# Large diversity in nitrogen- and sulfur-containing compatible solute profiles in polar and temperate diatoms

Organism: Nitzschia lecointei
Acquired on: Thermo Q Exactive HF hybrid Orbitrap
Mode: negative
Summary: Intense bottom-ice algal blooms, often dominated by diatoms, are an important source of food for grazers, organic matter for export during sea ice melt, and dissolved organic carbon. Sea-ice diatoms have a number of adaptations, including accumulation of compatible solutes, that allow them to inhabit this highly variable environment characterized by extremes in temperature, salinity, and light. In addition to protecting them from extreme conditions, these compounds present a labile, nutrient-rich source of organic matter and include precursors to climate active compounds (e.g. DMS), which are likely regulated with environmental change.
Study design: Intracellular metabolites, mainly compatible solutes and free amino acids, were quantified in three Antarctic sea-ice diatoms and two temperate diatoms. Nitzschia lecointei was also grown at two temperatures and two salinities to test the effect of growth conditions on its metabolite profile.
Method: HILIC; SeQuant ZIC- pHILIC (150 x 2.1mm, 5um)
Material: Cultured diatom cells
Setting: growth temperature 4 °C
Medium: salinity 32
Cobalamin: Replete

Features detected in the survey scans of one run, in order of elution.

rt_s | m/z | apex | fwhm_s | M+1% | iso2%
317 | 138.066 | 3.3e5 | 7 | - | -
317 | 186.078 | 3.3e5 | 9 | - | -
317 | 118.040 | 3.2e5 | 14 | - | -
317 | 95.024 | 3.1e5 | 8 | - | -
317 | 157.051 | 3.0e5 | 6 | - | -
317 | 99.019 | 2.7e5 | 9 | - | -
317 | 96.056 | 2.6e5 | 12 | - | -
317 | 214.081 | 2.3e5 | 29 | - | -
317 | 144.056 | 1.7e5 | 6 | - | -
319 | 61.003 | 2.4e5 | 17 | - | -
319 | 60.957 | 3.3e5 | 12 | - | -
321 | 92.024 | 7.2e5 | 4 | - | -
321 | 163.062 | 3.3e5 | 9 | - | -
321 | 114.019 | 1.1e5 | 10 | - | -
321 | 283.637 | 9.2e4 | 11 | - | -
324 | 114.935 | 5.6e5 | 17 | - | -
324 | 147.044 | 1.5e5 | 32 | - | -
324 | 115.003 | 7.4e4 | 6 | - | -
325 | 121.028 | 1.3e5 | 17 | - | -
326 | 60.869 | 4.6e5 | 6 | - | -
327 | 165.074 | 3.1e5 | 26 | - | -
327 | 64.000 | 1.3e5 | 14 | - | -
327 | 123.901 | 8.8e4 | 14 | - | -
329 | 124.990 | 3.6e5 | 48 | - | -
329 | 155.009 | 1.5e5 | 22 | - | -
330 | 197.043 | 1.8e5 | 16 | - | -
330 | 152.985 | 1.0e5 | 9 | - | -
331 | 61.017 | 5.1e5 | 10 | - | -
331 | 167.057 | 1.5e5 | 9 | - | -
332 | 293.177 | 7.4e4 | 10 | - | -
333 | 61.115 | 5.3e5 | 50 | - | -
333 | 60.869 | 5.3e5 | 10 | - | -
333 | 145.051 | 3.8e5 | 18 | - | -
333 | 214.080 | 2.2e5 | 27 | - | -
333 | 162.067 | 1.6e5 | 12 | - | -
334 | 61.027 | 2.8e5 | 48 | - | -
334 | 91.021 | 1.5e5 | 57 | - | -
334 | 173.083 | 1.3e5 | 10 | - | -
335 | 61.008 | 1.1e5 | 9 | - | -
335 | 164.035 | 1.0e5 | 4 | - | -
336 | 186.078 | 2.2e5 | 11 | - | -
337 | 92.024 | 5.9e5 | 6 | - | -
337 | 82.029 | 4.1e5 | 6 | - | -
337 | 68.013 | 4.0e5 | 6 | - | -
337 | 121.051 | 3.8e5 | 6 | - | -
337 | 122.035 | 2.2e5 | 15 | - | -
337 | 96.056 | 2.2e5 | 12 | - | -
337 | 99.019 | 2.2e5 | 9 | - | -
337 | 95.024 | 2.0e5 | 10 | - | -
337 | 84.008 | 1.5e5 | 36 | - | -
337 | 88.003 | 1.3e5 | 31 | - | -
337 | 96.008 | 1.2e5 | 10 | - | -
338 | 65.997 | 2.0e5 | 7 | - | -
338 | 147.067 | 1.9e5 | 8 | - | -
339 | 227.202 | 1.9e5 | 55 | - | -
339 | 91.039 | 1.6e5 | 18 | - | -
340 | 105.045 | 4.5e5 | 12 | - | -
340 | 175.062 | 1.8e5 | 10 | - | -
340 | 206.163 | 9.3e4 | 14 | - | -
342 | 114.935 | 4.9e5 | 4 | - | -
342 | 60.979 | 2.8e5 | 8 | - | -
342 | 61.006 | 1.8e5 | 5 | - | -
344 | 101.060 | 1.3e5 | 48 | - | -
345 | 165.019 | 1.8e5 | 35 | - | -
345 | 101.023 | 1.4e5 | 31 | - | -
345 | 171.102 | 9.6e4 | 17 | - | -
345 | 137.940 | 9.0e4 | 18 | - | -
346 | 60.974 | 1.3e5 | 18 | - | -
346 | 80.011 | 9.2e4 | 6 | - | -
346 | 117.018 | 8.6e4 | 7 | - | -
347 | 277.145 | 1.0e5 | 7 | - | -
349 | 160.061 | 3.4e5 | 23 | - | -
350 | 121.028 | 1.7e5 | 19 | - | -
350 | 239.140 | 1.5e5 | 54 | - | -
350 | 150.016 | 1.3e5 | 14 | - | -
351 | 114.935 | 5.6e5 | 9 | - | -
352 | 323.173 | 1.2e5 | 20 | - | -
352 | 213.074 | 2.2e5 | 11 | - | -
352 | 157.012 | 1.0e5 | 7 | - | -
353 | 61.004 | 2.1e5 | 26 | - | -
353 | 73.028 | 1.2e5 | 6 | - | -
354 | 64.000 | 1.4e5 | 10 | - | -
356 | 252.884 | 1.7e5 | 11 | - | -
357 | 96.976 | 3.1e5 | 86 | - | -
357 | 254.882 | 1.5e5 | 12 | - | -
357 | 87.008 | 9.7e4 | 19 | - | -
358 | 131.035 | 6.4e5 | 7 | - | -
358 | 121.051 | 5.9e5 | 4 | - | -
358 | 136.051 | 4.5e5 | 18 | - | -
358 | 111.019 | 4.3e5 | 28 | - | -
358 | 134.035 | 4.2e5 | 8 | - | -
358 | 150.066 | 4.0e5 | 5 | - | -
358 | 114.019 | 1.9e5 | 8 | - | -
359 | 322.989 | 3.8e5 | 19 | - | -
359 | 61.005 | 2.8e5 | 9 | - | -
359 | 206.163 | 8.8e4 | 6 | - | -
361 | 60.975 | 1.4e5 | 6 | - | -
362 | 324.987 | 4.9e5 | 17 | - | -
362 | 101.060 | 1.8e5 | 19 | - | -
362 | 167.057 | 9.8e4 | 7 | - | -
